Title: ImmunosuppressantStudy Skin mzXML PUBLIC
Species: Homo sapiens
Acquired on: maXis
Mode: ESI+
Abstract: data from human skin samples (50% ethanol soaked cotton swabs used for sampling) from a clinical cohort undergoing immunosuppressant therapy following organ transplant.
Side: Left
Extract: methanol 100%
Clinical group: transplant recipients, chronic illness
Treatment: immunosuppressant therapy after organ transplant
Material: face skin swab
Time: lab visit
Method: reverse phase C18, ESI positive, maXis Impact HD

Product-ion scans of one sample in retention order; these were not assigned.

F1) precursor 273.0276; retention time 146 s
> 108.0445 -> 100
> 156.0093 -> 27
> 92.0493 -> 25
> 109.0478 -> 24
> 110.0600 -> 17
> 116.0301 -> 7
> 199.9003 -> 7
> 93.0504 -> 7
> 96.0471 -> 6
> 137.0578 -> 6
> 99.0418 -> 5
> 157.0119 -> 5
> 81.0520 -> 5
> 136.1174 -> 4
> 105.0733 -> 4
> 156.1045 -> 4
> 116.0120 -> 4
> 205.0518 -> 3
> 223.1371 -> 3
> 233.0466 -> 3
> 131.0881 -> 3
> 175.0254 -> 3

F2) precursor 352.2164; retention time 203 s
> 352.2151 -> 100
> 333.2065 -> 61
> 235.0930 -> 56
> 293.1747 -> 43
> 109.0645 -> 36
> 277.0978 -> 35
> 286.0355 -> 32
> 334.2026 -> 29
> 159.0443 -> 28
> 178.1375 -> 26
> 145.0655 -> 25
> 149.0477 -> 24
> 183.1101 -> 24
> 208.0973 -> 24
> 232.0869 -> 24
> 293.1264 -> 24
> 207.1290 -> 22
> 95.0862 -> 19
> 139.0736 -> 19
> 236.1042 -> 17
> 251.1269 -> 17

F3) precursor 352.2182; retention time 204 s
> 251.1252 -> 100
> 352.2141 -> 74
> 277.1021 -> 73
> 235.0929 -> 69
> 333.2068 -> 59
> 293.1400 -> 53
> 128.0645 -> 47
> 180.0511 -> 43
> 147.0705 -> 42
> 239.1513 -> 42
> 333.1708 -> 42
> 293.1739 -> 40
> 136.0409 -> 38
> 123.0814 -> 35
> 231.0477 -> 32
> 109.0605 -> 31
> 205.1205 -> 31
> 263.1569 -> 24
> 237.0891 -> 22
> 321.1635 -> 22
> 334.2010 -> 21
> 350.1995 -> 21

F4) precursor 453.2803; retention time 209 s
> 453.2805 -> 100
> 451.2690 -> 35
> 251.1273 -> 10
> 337.1685 -> 9
> 435.2595 -> 9
> 423.2336 -> 9
> 195.1034 -> 8
> 351.2159 -> 8
> 433.2496 -> 7
> 434.1891 -> 7
> 119.8767 -> 7
> 270.1365 -> 7
> 273.1660 -> 7
> 276.9908 -> 7
> 290.1897 -> 7
> 381.2212 -> 7
> 109.0686 -> 6
> 241.0483 -> 6
> 288.0496 -> 6
> 137.0646 -> 6
> 273.0607 -> 6
> 306.1752 -> 6

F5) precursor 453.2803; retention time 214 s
> 453.2819 -> 100
> 451.2652 -> 19
> 191.1021 -> 9
> 225.0729 -> 8
> 167.1102 -> 7
> 436.2732 -> 7
> 304.8736 -> 6
> 388.1136 -> 6
> 283.0928 -> 6
> 139.1127 -> 6
> 208.9774 -> 6
> 252.1088 -> 6
> 433.2633 -> 6
> 169.0831 -> 6
> 153.0925 -> 5
> 251.1276 -> 5
> 285.0765 -> 5
> 435.2752 -> 5
> 121.0286 -> 5
> 165.0601 -> 5
> 216.9838 -> 5
> 267.0948 -> 5

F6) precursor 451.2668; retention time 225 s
> 451.2643 -> 100
> 211.0870 -> 15
> 137.0590 -> 15
> 433.2484 -> 15
> 449.2511 -> 13
> 393.2231 -> 11
> 335.1823 -> 11
> 449.2094 -> 11
> 413.2114 -> 10
> 223.1537 -> 10
> 351.1812 -> 10
> 233.1119 -> 9
> 279.1554 -> 9
> 183.0563 -> 9
> 341.1368 -> 8
> 353.1394 -> 8
> 118.0847 -> 8
> 270.2349 -> 8
> 408.7221 -> 8
> 239.0576 -> 8
> 245.1378 -> 8
> 261.1334 -> 8

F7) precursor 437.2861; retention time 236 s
> 437.2872 -> 100
> 435.2699 -> 43
> 435.2355 -> 22
> 435.1883 -> 11
> 149.0591 -> 11
> 419.2762 -> 10
> 93.0228 -> 8
> 219.1288 -> 8
> 108.0914 -> 7
> 135.0786 -> 7
> 190.0683 -> 7
> 335.1022 -> 7
> 356.9594 -> 7
> 166.0952 -> 6
> 189.0867 -> 6
> 195.0785 -> 6
> 143.0911 -> 6
> 202.1366 -> 6
> 243.0600 -> 6
> 265.1813 -> 6
> 266.1648 -> 6
> 276.1663 -> 6

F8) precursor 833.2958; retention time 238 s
> 833.2966 -> 100
> 175.0358 -> 25
> 207.0636 -> 15
> 453.1464 -> 13
> 232.0718 -> 12
> 831.2795 -> 12
> 205.0474 -> 11
> 566.2045 -> 9
> 607.2141 -> 9
> 636.2104 -> 9
> 567.2161 -> 9
> 472.1483 -> 8
> 637.2304 -> 8
> 323.1119 -> 8
> 498.2238 -> 8
> 326.1223 -> 8
> 635.2134 -> 8
> 191.0772 -> 8
> 225.0740 -> 8
> 327.1156 -> 7
> 429.1559 -> 7
> 640.2169 -> 7

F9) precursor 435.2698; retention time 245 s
> 435.2702 -> 100
> 319.1516 -> 25
> 245.1366 -> 15
> 231.1212 -> 14
> 227.1306 -> 12
> 175.0966 -> 12
> 121.0648 -> 11
> 377.2318 -> 11
> 125.0945 -> 11
> 171.1055 -> 9
> 280.1361 -> 9
> 433.2181 -> 9
> 433.2592 -> 9
> 213.1141 -> 8
> 215.1425 -> 8
> 293.1741 -> 8
> 374.2492 -> 8
> 167.0709 -> 8
> 261.1061 -> 8
> 267.1305 -> 8
> 272.2059 -> 8
> 301.2264 -> 8

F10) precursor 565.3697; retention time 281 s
> 563.3691 -> 100
> 565.3735 -> 44
> 177.0533 -> 41
> 447.2713 -> 17
> 371.1488 -> 11
> 227.1320 -> 9
> 389.1653 -> 9
> 181.0543 -> 9
> 347.2189 -> 9
> 161.0547 -> 8
> 175.1097 -> 8
> 189.0894 -> 8
> 505.3069 -> 8
> 266.0508 -> 7
> 294.0937 -> 7
> 180.1524 -> 7
> 411.2096 -> 6
> 515.3031 -> 6
> 219.1015 -> 6
> 371.2040 -> 6
> 393.2657 -> 6
> 406.1411 -> 6

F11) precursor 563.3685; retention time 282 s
> 563.3680 -> 100
> 561.3428 -> 11
> 447.2751 -> 11
> 365.2278 -> 8
> 560.3207 -> 8
> 448.2709 -> 6
> 267.1546 -> 6
> 179.1410 -> 6
> 221.1198 -> 6
> 179.0317 -> 6
> 303.1826 -> 6
> 488.1100 -> 6
> 389.1932 -> 5
> 465.3448 -> 5
> 502.4111 -> 5
> 125.0933 -> 5
> 149.9877 -> 5
> 199.1156 -> 5
> 463.2673 -> 5
> 469.8794 -> 5
> 191.0663 -> 5
> 487.2480 -> 5

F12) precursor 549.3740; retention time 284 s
> 549.3737 -> 100
> 547.3343 -> 34
> 547.3581 -> 33
> 547.2825 -> 20
> 151.0749 -> 18
> 359.1877 -> 14
> 215.1075 -> 14
> 251.1267 -> 14
> 131.0494 -> 13
> 157.1439 -> 12
> 489.2633 -> 11
> 190.1315 -> 10
> 279.0929 -> 10
> 546.3380 -> 10
> 221.1071 -> 10
> 280.1518 -> 10
> 501.2912 -> 10
> 115.0403 -> 10
> 191.0700 -> 10
> 374.2377 -> 10
> 184.0768 -> 10
> 205.0947 -> 10

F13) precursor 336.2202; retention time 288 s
> 107.0854 -> 100
> 165.0854 -> 98
> 336.2197 -> 97
> 172.1315 -> 76
> 123.0503 -> 71
> 211.0494 -> 68
> 107.0500 -> 61
> 191.0634 -> 61
> 271.9825 -> 54
> 280.2618 -> 54
> 123.0790 -> 53
> 166.0823 -> 51
> 177.1209 -> 51
> 274.9167 -> 51
> 105.0710 -> 41
> 247.0746 -> 37

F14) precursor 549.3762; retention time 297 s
> 549.3718 -> 100
> 547.3589 -> 59
> 265.1453 -> 18
> 193.1196 -> 13
> 447.2827 -> 12
> 123.0812 -> 11
> 530.3488 -> 11
> 213.1170 -> 10
> 153.0911 -> 10
> 123.1209 -> 10
> 183.0885 -> 10
> 547.2674 -> 10
> 125.0977 -> 9
> 273.1561 -> 9
> 281.1291 -> 9
> 325.1252 -> 9
> 187.1091 -> 9
> 365.2319 -> 9
> 145.0151 -> 8
> 491.3309 -> 8
> 205.1259 -> 8
> 138.0877 -> 8

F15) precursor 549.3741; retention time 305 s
> 549.3760 -> 100
> 547.3557 -> 60
> 531.3776 -> 14
> 147.1114 -> 13
> 177.0904 -> 12
> 123.0797 -> 9
> 193.1030 -> 9
> 414.0737 -> 9
> 321.1780 -> 9
> 353.2327 -> 9
> 391.1597 -> 9
> 189.1128 -> 9
> 334.2130 -> 9
> 546.3456 -> 9
> 97.0626 -> 9
> 121.1052 -> 9
> 137.0553 -> 9
> 325.2164 -> 9
> 125.0554 -> 8
> 155.1058 -> 8
> 202.1364 -> 8
> 297.1705 -> 8

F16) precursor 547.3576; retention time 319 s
> 547.3604 -> 100
> 545.3424 -> 44
> 527.3345 -> 13
> 405.2244 -> 11
> 261.1495 -> 10
> 133.1276 -> 10
> 123.0415 -> 10
> 245.1449 -> 10
> 213.1127 -> 9
> 145.1001 -> 9
> 195.0701 -> 9
> 261.1270 -> 9
> 349.1948 -> 9
> 403.2428 -> 9
> 462.2097 -> 9
> 495.3363 -> 9
> 459.2304 -> 8
> 501.3564 -> 8
> 502.2682 -> 8
> 101.0583 -> 7
> 133.0655 -> 7
> 151.9991 -> 7

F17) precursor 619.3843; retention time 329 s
> 540.0062 -> 100
> 477.9936 -> 45
> 558.0173 -> 37
> 475.9953 -> 36
> 413.9779 -> 33
> 331.9537 -> 31
> 415.9693 -> 27
> 541.0050 -> 27
> 393.9710 -> 22
> 455.9845 -> 19
> 227.1304 -> 16
> 289.9487 -> 16
> 619.3759 -> 15
> 189.1100 -> 15
> 184.0780 -> 14
> 351.9619 -> 14
> 395.9629 -> 14
> 181.0839 -> 13
> 416.2373 -> 12
> 617.3978 -> 11
> 349.9594 -> 11
> 268.9836 -> 11

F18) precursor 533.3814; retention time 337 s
> 533.3771 -> 100
> 95.0853 -> 14
> 531.3631 -> 13
> 255.1246 -> 10
> 125.0242 -> 10
> 433.2538 -> 10
> 133.1045 -> 8
> 530.3630 -> 8
> 110.0590 -> 8
> 220.1515 -> 8
> 357.1171 -> 8
> 251.1230 -> 8
> 109.0997 -> 7
> 265.8495 -> 7
> 99.0444 -> 7
> 111.1037 -> 7
> 167.0099 -> 7
> 429.2609 -> 7
> 321.1673 -> 7
> 465.1425 -> 7
> 481.3356 -> 7
> 183.1154 -> 6

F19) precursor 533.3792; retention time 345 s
> 533.3788 -> 100
> 531.3663 -> 30
> 105.0710 -> 9
> 257.1165 -> 9
> 95.0882 -> 8
> 223.1281 -> 8
> 118.0889 -> 8
> 193.1611 -> 8
> 249.2142 -> 8
> 263.1599 -> 8
> 355.2079 -> 8
> 81.0717 -> 8
> 109.1040 -> 8
> 360.2570 -> 8
> 416.2811 -> 8
> 73.9517 -> 8
> 146.0650 -> 8
> 107.0798 -> 7
> 147.0786 -> 7
> 133.0999 -> 7
> 137.1346 -> 7
> 153.0936 -> 7

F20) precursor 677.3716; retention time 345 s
> 677.3710 -> 100
> 515.3196 -> 14
> 151.0724 -> 11
> 184.0719 -> 10
> 675.3727 -> 8
> 267.1727 -> 8
> 95.0736 -> 7
> 129.0757 -> 7
> 143.0696 -> 7
> 145.0510 -> 7
> 179.0663 -> 7
> 347.0875 -> 7
> 164.1553 -> 6
> 236.0873 -> 6
> 243.1764 -> 6
> 538.7548 -> 6
> 171.1036 -> 6
> 300.1523 -> 6
> 456.2902 -> 6
> 538.8195 -> 6
> 329.1933 -> 6
> 419.2399 -> 6

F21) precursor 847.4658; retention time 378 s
> 847.4658 -> 100
> 591.2230 -> 12
> 245.1407 -> 8
> 659.3583 -> 8
> 184.0755 -> 7
> 845.5045 -> 7
> 227.1256 -> 7
> 315.2799 -> 6
> 265.1746 -> 5
> 245.1691 -> 5
> 313.2751 -> 4
> 844.4975 -> 4
> 484.3703 -> 4
> 592.2314 -> 4
> 199.1408 -> 4
> 381.1769 -> 4
> 545.3340 -> 4
> 95.0834 -> 4
> 267.1695 -> 4
> 430.1733 -> 4
> 578.3062 -> 4
> 211.0954 -> 4

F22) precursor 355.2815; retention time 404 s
> 355.2814 -> 100
> 95.0853 -> 8
> 135.9199 -> 6
> 163.0752 -> 6
> 147.0872 -> 5
> 167.1077 -> 5
> 109.1164 -> 5
> 179.1088 -> 5
> 207.0527 -> 5
> 151.0356 -> 5
> 353.1980 -> 4

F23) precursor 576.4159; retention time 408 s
> 576.4160 -> 100
> 395.3651 -> 18
> 147.1163 -> 12
> 139.1100 -> 10
> 251.1263 -> 10
> 269.2013 -> 10
> 274.1318 -> 10
> 155.0142 -> 10
> 161.1306 -> 9
> 189.1126 -> 9
> 245.0881 -> 9
> 201.1580 -> 9
> 297.1652 -> 9
> 105.0712 -> 9
> 223.1311 -> 9
> 457.2535 -> 9
> 139.0794 -> 8
> 239.0912 -> 8
> 313.2788 -> 8
> 317.1579 -> 8
> 515.3848 -> 8
> 319.2312 -> 8

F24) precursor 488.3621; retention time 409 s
> 488.3625 -> 100
> 153.0543 -> 5
> 486.3868 -> 5
> 253.1090 -> 4
> 113.0625 -> 4
> 214.0515 -> 4
> 135.0797 -> 4
> 216.9750 -> 4
> 362.2388 -> 4
> 123.0791 -> 4
> 251.2021 -> 4
> 389.8968 -> 4
> 412.1111 -> 4
> 197.0858 -> 3
> 251.1371 -> 3
> 331.2636 -> 3
> 365.2701 -> 3
> 470.3385 -> 3
> 285.1807 -> 3

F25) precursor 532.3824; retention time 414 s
> 532.3857 -> 100
> 235.1278 -> 61
> 233.1167 -> 26
> 245.1783 -> 18
> 321.2352 -> 18
> 178.1772 -> 16
> 334.2420 -> 16
> 226.0947 -> 15
> 174.0808 -> 14
> 353.3562 -> 14
> 321.0745 -> 13
> 454.3184 -> 13
> 529.2748 -> 13
> 105.0691 -> 13
> 165.1083 -> 12
> 176.1019 -> 12
> 179.0928 -> 12
> 159.0995 -> 12
> 197.1644 -> 12
> 237.1134 -> 12
> 171.1369 -> 10
> 142.0538 -> 10

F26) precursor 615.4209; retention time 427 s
> 615.4209 -> 100
> 249.1135 -> 9
> 397.3795 -> 9
> 139.1028 -> 7
> 613.4087 -> 7
> 208.1344 -> 6
> 322.2530 -> 6
> 317.1987 -> 5
> 339.2499 -> 5
> 140.0651 -> 5
> 127.1080 -> 5
> 305.1931 -> 5
> 133.0700 -> 5
> 203.1824 -> 5
> 211.0897 -> 5
> 95.0844 -> 5
> 331.2051 -> 5
> 435.3265 -> 5
> 205.0574 -> 5
> 231.1199 -> 4
> 290.2573 -> 4
> 374.2450 -> 4

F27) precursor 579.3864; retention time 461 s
> 579.3857 -> 100
> 267.1197 -> 14
> 323.1480 -> 9
> 545.3416 -> 8
> 313.2729 -> 6
> 577.3688 -> 5
> 209.0732 -> 3
> 521.3398 -> 3
> 268.1214 -> 3
> 249.1476 -> 3
> 523.3633 -> 2
> 577.4799 -> 2
> 311.2592 -> 2
> 577.2177 -> 2
> 95.0484 -> 2
> 86.0887 -> 2
> 315.1253 -> 2
> 176.1151 -> 2
> 296.3109 -> 2
> 307.1237 -> 2
> 558.2776 -> 2
> 289.0441 -> 2

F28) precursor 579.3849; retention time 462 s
> 579.3861 -> 100
> 545.3438 -> 15
> 577.3649 -> 15
> 323.1808 -> 10
> 577.4040 -> 8
> 225.0716 -> 7
> 546.3470 -> 7
> 261.1491 -> 7
> 315.2921 -> 7
> 211.1359 -> 6
> 233.0757 -> 6
> 311.1571 -> 6
> 313.2781 -> 6
> 267.1192 -> 6
> 295.1155 -> 6
> 547.3071 -> 6
> 523.3628 -> 5
> 521.3929 -> 5
> 559.3223 -> 5
> 576.3774 -> 5
> 209.0740 -> 5
> 323.1463 -> 5

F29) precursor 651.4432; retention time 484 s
> 651.4434 -> 100
> 395.2021 -> 18
> 649.4290 -> 14
> 463.3414 -> 10
> 477.3532 -> 8
> 491.3328 -> 7
> 197.0788 -> 7
> 129.0893 -> 6
> 505.3492 -> 6
> 396.2076 -> 6
> 184.0734 -> 5
> 111.0785 -> 5
> 490.3958 -> 5
> 189.1165 -> 5
> 374.1935 -> 5
> 455.3733 -> 4
> 506.3503 -> 4
> 261.1848 -> 4
> 483.3763 -> 4
> 181.1187 -> 4
> 227.1292 -> 4
> 393.1884 -> 4

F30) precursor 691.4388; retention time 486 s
> 691.4399 -> 100
> 209.0786 -> 21
> 689.4523 -> 19
> 435.2002 -> 14
> 505.3470 -> 12
> 503.3366 -> 9
> 227.1280 -> 8
> 688.4456 -> 6
> 184.0735 -> 6
> 506.3571 -> 6
> 211.0961 -> 5
> 311.2938 -> 5
> 123.0847 -> 5
> 353.2298 -> 5
> 504.3371 -> 5
> 228.1313 -> 5
> 237.1089 -> 4
> 124.0864 -> 4
> 437.2111 -> 4
> 654.4590 -> 4
> 337.2711 -> 4
> 533.3756 -> 4

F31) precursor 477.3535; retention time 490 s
> 477.3536 -> 100
> 475.3353 -> 16
> 153.0517 -> 13
> 279.1991 -> 12
> 105.0691 -> 12
> 198.1275 -> 12
> 474.3400 -> 12
> 183.0615 -> 10
> 101.0582 -> 10
> 109.0665 -> 10
> 162.0672 -> 9
> 115.0765 -> 9
> 217.1156 -> 9
> 227.1019 -> 9
> 251.0501 -> 9
> 165.0503 -> 9
> 119.0887 -> 8
> 257.1489 -> 8
> 139.0324 -> 8
> 163.0752 -> 8
> 309.1494 -> 8
> 171.0135 -> 7

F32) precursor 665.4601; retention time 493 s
> 665.4603 -> 100
> 409.2197 -> 16
> 663.4777 -> 14
> 477.3565 -> 12
> 211.0951 -> 11
> 495.2656 -> 11
> 455.3715 -> 9
> 184.0734 -> 9
> 505.3470 -> 7
> 439.2000 -> 7
> 496.2721 -> 6
> 551.3300 -> 5
> 506.3536 -> 4
> 311.2940 -> 4
> 410.2245 -> 4
> 313.2728 -> 3
> 407.2408 -> 3
> 662.4747 -> 3
> 249.1110 -> 3
> 607.3837 -> 3
> 478.3579 -> 3
> 228.1306 -> 3

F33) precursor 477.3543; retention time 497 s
> 477.3528 -> 100
> 362.1937 -> 11
> 306.1306 -> 10
> 125.0197 -> 9
> 137.1298 -> 8
> 250.0227 -> 7
> 81.0680 -> 6
> 132.0909 -> 6
> 147.1137 -> 6
> 279.0593 -> 6
> 329.2473 -> 6
> 97.0645 -> 6
> 225.0388 -> 6
> 361.1898 -> 6
> 93.0668 -> 6
> 162.1356 -> 6
> 193.0820 -> 6
> 307.1550 -> 6
> 456.4133 -> 6
> 419.2588 -> 5
> 377.2972 -> 5
> 363.1958 -> 5

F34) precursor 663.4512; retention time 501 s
> 495.2657 -> 100
> 551.3260 -> 72
> 663.4464 -> 66
> 496.2679 -> 38
> 439.2044 -> 37
> 607.3939 -> 35
> 661.4601 -> 29
> 552.3289 -> 18
> 440.2077 -> 17
> 505.3477 -> 15
> 497.2710 -> 14
> 184.0735 -> 13
> 383.1382 -> 12
> 608.3961 -> 11
> 227.1296 -> 10
> 483.3612 -> 10
> 553.3351 -> 10
> 407.2018 -> 10
> 351.2132 -> 9
> 133.1006 -> 9
> 661.3539 -> 8
> 195.0980 -> 7

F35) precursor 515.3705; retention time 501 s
> 261.1454 -> 100
> 233.1145 -> 35
> 235.1290 -> 12
> 515.3639 -> 10
> 262.1477 -> 7
> 151.0734 -> 6
> 163.1095 -> 5
> 234.1155 -> 5
> 119.0857 -> 5
> 121.1031 -> 5
> 152.0778 -> 5
> 181.1232 -> 5
> 133.0986 -> 5
> 251.1337 -> 4
> 97.0137 -> 4
> 146.1325 -> 4
> 223.1313 -> 4
> 321.2426 -> 4
> 349.1466 -> 4
> 179.0717 -> 3
> 404.0493 -> 3
> 261.1891 -> 3

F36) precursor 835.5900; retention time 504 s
> 835.5881 -> 100
> 833.5553 -> 18
> 227.1274 -> 12
> 505.3455 -> 9
> 235.1369 -> 8
> 817.5701 -> 8
> 665.4813 -> 7
> 277.2098 -> 7
> 531.3835 -> 7
> 335.2202 -> 6
> 647.4833 -> 6
> 717.4460 -> 5
> 817.6204 -> 5
> 91.0569 -> 5
> 232.9251 -> 5
> 403.2011 -> 5
> 580.3513 -> 5
> 223.1339 -> 5
> 579.3448 -> 5
> 95.0485 -> 5
> 177.0548 -> 5
> 313.2699 -> 5

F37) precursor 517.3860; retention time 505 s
> 261.1468 -> 100
> 517.3848 -> 28
> 262.1495 -> 26
> 235.1310 -> 16
> 515.3628 -> 11
> 233.1123 -> 7
> 263.1489 -> 6
> 265.1165 -> 5
> 141.1018 -> 4
> 140.9599 -> 4
> 123.0790 -> 4
> 514.3535 -> 4
> 261.0369 -> 3
> 93.0554 -> 3
> 135.0786 -> 3
> 289.1523 -> 3
> 189.1164 -> 3
> 261.2268 -> 3
> 371.9914 -> 3
> 515.2690 -> 3
> 169.0960 -> 3
> 349.3103 -> 3

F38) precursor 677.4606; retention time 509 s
> 677.4618 -> 100
> 505.3471 -> 19
> 189.1118 -> 15
> 489.3535 -> 14
> 675.4605 -> 14
> 495.2614 -> 14
> 674.4806 -> 14
> 421.2202 -> 13
> 551.3350 -> 12
> 125.0962 -> 11
> 211.0931 -> 11
> 195.0957 -> 10
> 663.4669 -> 10
> 607.3909 -> 10
> 227.1274 -> 9
> 517.3773 -> 9
> 239.2285 -> 8
> 419.2455 -> 8
> 467.3517 -> 7
> 483.3659 -> 7
> 318.1734 -> 6
> 506.3558 -> 6

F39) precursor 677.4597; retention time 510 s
> 677.4569 -> 100
> 421.2227 -> 37
> 675.4807 -> 35
> 495.2680 -> 23
> 551.3259 -> 22
> 211.0941 -> 15
> 489.3574 -> 14
> 227.1274 -> 12
> 195.1021 -> 12
> 422.2272 -> 11
> 279.2463 -> 11
> 419.2285 -> 11
> 253.1030 -> 10
> 523.3597 -> 10
> 395.2094 -> 10
> 153.0900 -> 10
> 674.4747 -> 10
> 278.1194 -> 9
> 317.1762 -> 9
> 319.1919 -> 9
> 135.0811 -> 9
> 626.9246 -> 9

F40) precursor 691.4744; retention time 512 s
> 691.4752 -> 100
> 689.4571 -> 45
> 435.2397 -> 21
> 227.1280 -> 15
> 505.3456 -> 15
> 503.3672 -> 14
> 309.2773 -> 14
> 688.4678 -> 11
> 487.3397 -> 11
> 415.2383 -> 11
> 209.1161 -> 10
> 251.1254 -> 9
> 97.0666 -> 9
> 397.2675 -> 9
> 432.2810 -> 8
> 436.2388 -> 8
> 671.4589 -> 8
> 493.3489 -> 8
> 531.3596 -> 8
> 193.1252 -> 8
> 235.1367 -> 8
> 311.2980 -> 8

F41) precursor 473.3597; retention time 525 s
> 473.3588 -> 100
> 191.1039 -> 46
> 217.1206 -> 11
> 471.3374 -> 11
> 373.2754 -> 8
> 109.0688 -> 7
> 296.2427 -> 7
> 93.0747 -> 6
> 97.0647 -> 6
> 197.0780 -> 6
> 192.1145 -> 6
> 123.1101 -> 6
> 251.1234 -> 6
> 155.0168 -> 5
> 201.1667 -> 5
> 470.3804 -> 5
> 145.0986 -> 5
> 177.1621 -> 5
> 411.3577 -> 4
> 309.1112 -> 4
> 365.1548 -> 4

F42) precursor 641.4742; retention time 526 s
> 641.4714 -> 100
> 211.0934 -> 42
> 639.4549 -> 21
> 313.2712 -> 18
> 333.1612 -> 14
> 385.2357 -> 14
> 401.2273 -> 13
> 507.4029 -> 12
> 209.1183 -> 12
> 151.1099 -> 12
> 275.1661 -> 11
> 163.1159 -> 11
> 121.0986 -> 10
> 207.1399 -> 10
> 389.2286 -> 10
> 117.0697 -> 10
> 383.2168 -> 10
> 361.2005 -> 9
> 396.3706 -> 9
> 312.2949 -> 9
> 449.3109 -> 9
> 139.1091 -> 8

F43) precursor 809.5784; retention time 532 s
> 283.2612 -> 100
> 227.1290 -> 17
> 806.5656 -> 17
> 807.5593 -> 17
> 284.2652 -> 17
> 87.0439 -> 15
> 805.5746 -> 12
> 117.0900 -> 11
> 203.1244 -> 11
> 157.1213 -> 10
> 459.3538 -> 9
> 483.3677 -> 9
> 175.1323 -> 9
> 563.3739 -> 9
> 261.1698 -> 9
> 341.1965 -> 9
> 165.0879 -> 8
> 235.1580 -> 8
> 285.2681 -> 8
> 393.2618 -> 8
> 207.1692 -> 8
> 475.2881 -> 7

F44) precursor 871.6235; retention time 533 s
> 117.0918 -> 100
> 175.1318 -> 79
> 505.3248 -> 48
> 869.6068 -> 43
> 371.2433 -> 41
> 233.1719 -> 40
> 291.2134 -> 39
> 251.0884 -> 36
> 115.0737 -> 33
> 415.3148 -> 31
> 869.5890 -> 31
> 295.2272 -> 30
> 363.1905 -> 28
> 853.5703 -> 28
> 175.1112 -> 27
> 177.1129 -> 27
> 245.1801 -> 27
> 515.3737 -> 27
> 868.6369 -> 27
> 110.0692 -> 26
> 193.1183 -> 26
> 216.9191 -> 26

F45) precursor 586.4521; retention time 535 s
> 411.3600 -> 100
> 329.2094 -> 38
> 412.3668 -> 38
> 413.3665 -> 12
> 319.1853 -> 9
> 330.2103 -> 8
> 299.1625 -> 8
> 303.1948 -> 8
> 303.1540 -> 7
> 305.1732 -> 7
> 107.0845 -> 6
> 157.1054 -> 6
> 107.0503 -> 5
> 327.1907 -> 5
> 586.4489 -> 5
> 151.0357 -> 5
> 223.0955 -> 5
> 213.1114 -> 4
> 584.4360 -> 4
> 393.3404 -> 4
> 414.3703 -> 4
> 58.9193 -> 4

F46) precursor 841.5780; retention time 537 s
> 841.5734 -> 100
> 87.0448 -> 87
> 839.6573 -> 74
> 203.1278 -> 55
> 839.5554 -> 53
> 261.1639 -> 49
> 117.0922 -> 47
> 173.1151 -> 36
> 115.0777 -> 35
> 341.1893 -> 31
> 585.3372 -> 31
> 533.3264 -> 30
> 677.4825 -> 29
> 175.1333 -> 28
> 157.1225 -> 26
> 335.2218 -> 26
> 359.1987 -> 26
> 124.0862 -> 25
> 319.2073 -> 25
> 387.2463 -> 24
> 187.1389 -> 23
> 203.1028 -> 23

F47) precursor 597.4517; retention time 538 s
> 317.1718 -> 100
> 183.1004 -> 48
> 195.1001 -> 47
> 315.1551 -> 34
> 411.3607 -> 33
> 153.0909 -> 25
> 167.1059 -> 22
> 196.1039 -> 20
> 277.1798 -> 18
> 412.3601 -> 16
> 177.0904 -> 15
> 151.1106 -> 15
> 149.0945 -> 14
> 310.3110 -> 14
> 295.1895 -> 13
> 213.1108 -> 12
> 595.4421 -> 12
> 235.1802 -> 11
> 343.1898 -> 10
> 345.2073 -> 10
> 312.3193 -> 10
> 209.1142 -> 9

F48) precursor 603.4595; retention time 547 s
> 319.1881 -> 100
> 317.1715 -> 40
> 603.4603 -> 37
> 320.1912 -> 22
> 601.4482 -> 13
> 318.1759 -> 7
> 263.1169 -> 7
> 93.0671 -> 7
> 321.2078 -> 5
> 307.1901 -> 5
> 233.1100 -> 5
> 259.1688 -> 5
> 345.2033 -> 4
> 209.0785 -> 4
> 397.3927 -> 4
> 412.3709 -> 4
> 251.1269 -> 4
> 346.2061 -> 4
> 247.2477 -> 4
> 600.4218 -> 4
> 283.1235 -> 3
> 335.1830 -> 3

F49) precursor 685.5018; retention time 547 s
> 401.2307 -> 100
> 402.2332 -> 38
> 685.5026 -> 36
> 683.4842 -> 35
> 403.2466 -> 27
> 399.2133 -> 14
> 404.2486 -> 13
> 237.1510 -> 9
> 431.2823 -> 9
> 430.2628 -> 8
> 345.2416 -> 8
> 95.0836 -> 8
> 291.1970 -> 8
> 427.2561 -> 8
> 361.2295 -> 7
> 431.2397 -> 7
> 682.5574 -> 7
> 683.6281 -> 7
> 133.0796 -> 6
> 217.1162 -> 6
> 356.0773 -> 6
> 221.1154 -> 6

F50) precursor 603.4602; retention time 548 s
> 319.1880 -> 100
> 320.1909 -> 19
> 603.4570 -> 17
> 318.1761 -> 7
> 601.4515 -> 6
> 601.5161 -> 5
> 233.1131 -> 5
> 412.3649 -> 3
> 317.1742 -> 3
> 289.1631 -> 3
> 301.1733 -> 3
> 321.1977 -> 3
> 303.1585 -> 3
> 151.1142 -> 3
> 204.1833 -> 3
> 313.2691 -> 3
> 121.1032 -> 2
> 330.1614 -> 2
> 149.1354 -> 2
> 181.0849 -> 2
> 441.3522 -> 2
> 134.1060 -> 2

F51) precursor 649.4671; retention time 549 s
> 649.4648 -> 100
> 647.4802 -> 31
> 211.0961 -> 26
> 393.2244 -> 23
> 646.4730 -> 21
> 439.3817 -> 15
> 335.1775 -> 14
> 227.1284 -> 11
> 394.2249 -> 11
> 334.1708 -> 10
> 137.0975 -> 10
> 309.1993 -> 10
> 337.2275 -> 10
> 389.2391 -> 9
> 131.0746 -> 9
> 339.2859 -> 9
> 505.3528 -> 9
> 602.4722 -> 9
> 159.1184 -> 8
> 372.2537 -> 8
> 390.2424 -> 8
> 629.1018 -> 8

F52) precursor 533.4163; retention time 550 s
> 533.4166 -> 100
> 531.3858 -> 12
> 531.3184 -> 12
> 107.0872 -> 11
> 119.0854 -> 9
> 201.1666 -> 9
> 111.0858 -> 8
> 199.1449 -> 8
> 277.2197 -> 8
> 93.0684 -> 7
> 183.1210 -> 7
> 445.3437 -> 7
> 195.9501 -> 7
> 209.0781 -> 7
> 445.3773 -> 7
> 249.0856 -> 7
> 329.1637 -> 7
> 187.1148 -> 6
> 239.1419 -> 6
> 265.2429 -> 6
> 407.2741 -> 6
> 203.1486 -> 6

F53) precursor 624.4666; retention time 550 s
> 211.0942 -> 100
> 622.0298 -> 35
> 395.3671 -> 27
> 624.4645 -> 26
> 212.0956 -> 15
> 159.1152 -> 10
> 540.0077 -> 10
> 367.2220 -> 9
> 315.1509 -> 8
> 467.3013 -> 6
> 233.1791 -> 6
> 396.3690 -> 6
> 255.2123 -> 6
> 621.4374 -> 6
> 558.0135 -> 5
> 117.0900 -> 5
> 313.1398 -> 5
> 477.9862 -> 5
> 160.1218 -> 5
> 145.0986 -> 4
> 151.1134 -> 4
> 622.4570 -> 4

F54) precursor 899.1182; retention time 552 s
> 87.0456 -> 100
> 203.1266 -> 56
> 117.0914 -> 55
> 899.1109 -> 53
> 261.1703 -> 48
> 175.1301 -> 44
> 895.6055 -> 44
> 613.3973 -> 42
> 233.1714 -> 40
> 615.4313 -> 36
> 649.4170 -> 36
> 319.2156 -> 36
> 371.2425 -> 35
> 359.1915 -> 35
> 591.3654 -> 35
> 447.2955 -> 34
> 223.0910 -> 32
> 335.2222 -> 32
> 743.5247 -> 31
> 399.2198 -> 30
> 487.3306 -> 30
> 473.3574 -> 29

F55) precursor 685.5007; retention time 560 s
> 401.2294 -> 100
> 685.5007 -> 58
> 402.2327 -> 27
> 682.5723 -> 23
> 683.4877 -> 17
> 431.2393 -> 9
> 249.1087 -> 9
> 400.2206 -> 9
> 403.2406 -> 8
> 271.1096 -> 8
> 317.1714 -> 8
> 353.2030 -> 7
> 683.5671 -> 7
> 399.2099 -> 7
> 385.2303 -> 6
> 299.0579 -> 5
> 347.1399 -> 5
> 360.0255 -> 5
> 404.2537 -> 5
> 427.2372 -> 5
> 186.1000 -> 5
> 411.3109 -> 5

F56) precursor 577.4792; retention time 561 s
> 577.4789 -> 100
> 295.2272 -> 44
> 296.2280 -> 14
> 319.2307 -> 13
> 227.2025 -> 11
> 575.4672 -> 11
> 243.1810 -> 10
> 95.0855 -> 9
> 167.1107 -> 9
> 523.2456 -> 8
> 237.0894 -> 8
> 147.1219 -> 8
> 151.1154 -> 8
> 298.1793 -> 8
> 395.1802 -> 8
> 203.1460 -> 7
> 283.2607 -> 7
> 282.2804 -> 7
> 152.0411 -> 7
> 277.1368 -> 7
> 125.0957 -> 7
> 235.1005 -> 6

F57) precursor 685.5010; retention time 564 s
> 401.2282 -> 100
> 685.5000 -> 60
> 402.2323 -> 44
> 683.4910 -> 17
> 317.1721 -> 14
> 682.5672 -> 11
> 223.0932 -> 9
> 411.3573 -> 8
> 403.2466 -> 8
> 153.0906 -> 7
> 299.2076 -> 7
> 375.2215 -> 7
> 431.2778 -> 7
> 683.5584 -> 6
> 193.0818 -> 5
> 429.2613 -> 5
> 361.2341 -> 5
> 377.2346 -> 5
> 123.1203 -> 5
> 412.3607 -> 5
> 681.5713 -> 5
> 263.1450 -> 5

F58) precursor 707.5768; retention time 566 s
> 707.5792 -> 100
> 310.2819 -> 19
> 705.5251 -> 16
> 151.1104 -> 14
> 703.5157 -> 11
> 227.2019 -> 11
> 101.0683 -> 10
> 411.3602 -> 9
> 451.2779 -> 9
> 100.1132 -> 9
> 223.1304 -> 8
> 453.2911 -> 8
> 704.5247 -> 8
> 239.1265 -> 8
> 455.3078 -> 8
> 183.1070 -> 8
> 412.3596 -> 8
> 413.3697 -> 8
> 704.5757 -> 8
> 399.2070 -> 7
> 452.2805 -> 7
> 339.1978 -> 7

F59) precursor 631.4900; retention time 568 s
> 317.1721 -> 100
> 629.4743 -> 40
> 631.4918 -> 28
> 283.2657 -> 21
> 318.1739 -> 20
> 345.2053 -> 14
> 347.2216 -> 11
> 319.2268 -> 9
> 284.2673 -> 6
> 317.2506 -> 6
> 628.4557 -> 5
> 372.2567 -> 4
> 628.7456 -> 4
> 629.3712 -> 4
> 179.9844 -> 4
> 585.5129 -> 4
> 319.1696 -> 4
> 573.4564 -> 4
> 373.2295 -> 4
> 448.0504 -> 4
> 173.0867 -> 3
> 252.1185 -> 3

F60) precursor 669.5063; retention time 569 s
> 385.2348 -> 100
> 667.4513 -> 50
> 669.5118 -> 33
> 386.2381 -> 23
> 411.2872 -> 22
> 387.2509 -> 18
> 667.7846 -> 18
> 312.2977 -> 13
> 361.2332 -> 13
> 411.2481 -> 9
> 439.2454 -> 9
> 621.4653 -> 9
> 347.2118 -> 8
> 412.2563 -> 8
> 380.2443 -> 8
> 389.2282 -> 8
> 311.2923 -> 8
> 202.1380 -> 8
> 87.0455 -> 7
> 223.1218 -> 7
> 123.0447 -> 7
> 341.2433 -> 7

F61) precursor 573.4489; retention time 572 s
> 233.1156 -> 100
> 291.1949 -> 54
> 573.4471 -> 29
> 227.2004 -> 25
> 263.1649 -> 18
> 124.0887 -> 9
> 261.1464 -> 9
> 234.1203 -> 8
> 133.1048 -> 7
> 137.0556 -> 7
> 287.1687 -> 7
> 571.1174 -> 7
> 255.1173 -> 6
> 317.1868 -> 6
> 103.0400 -> 6
> 177.0873 -> 6
> 192.1802 -> 6
> 239.0929 -> 6
> 263.2878 -> 6
> 411.3658 -> 6
> 137.0975 -> 6
> 351.2003 -> 6

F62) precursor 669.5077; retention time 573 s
> 385.2360 -> 100
> 669.5052 -> 45
> 667.4520 -> 42
> 667.7905 -> 42
> 386.2354 -> 37
> 311.2912 -> 32
> 124.0883 -> 17
> 389.2261 -> 17
> 331.1527 -> 16
> 383.2130 -> 13
> 109.1000 -> 12
> 167.1059 -> 11
> 317.1761 -> 10
> 373.2296 -> 10
> 261.1817 -> 10
> 331.1878 -> 10
> 361.2362 -> 9
> 275.1733 -> 9
> 603.5018 -> 8
> 281.2566 -> 8
> 125.0578 -> 8
> 371.2508 -> 8

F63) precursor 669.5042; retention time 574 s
> 385.2343 -> 100
> 669.5074 -> 51
> 667.4588 -> 42
> 361.2347 -> 35
> 386.2405 -> 34
> 667.7861 -> 30
> 413.2690 -> 17
> 333.1726 -> 17
> 311.2923 -> 15
> 293.1731 -> 14
> 167.1069 -> 14
> 275.1676 -> 13
> 384.2131 -> 12
> 234.1359 -> 11
> 115.0595 -> 10
> 383.2178 -> 10
> 666.7789 -> 9
> 229.1624 -> 9
> 389.2260 -> 9
> 411.2543 -> 9
> 185.1368 -> 8
> 327.2272 -> 8
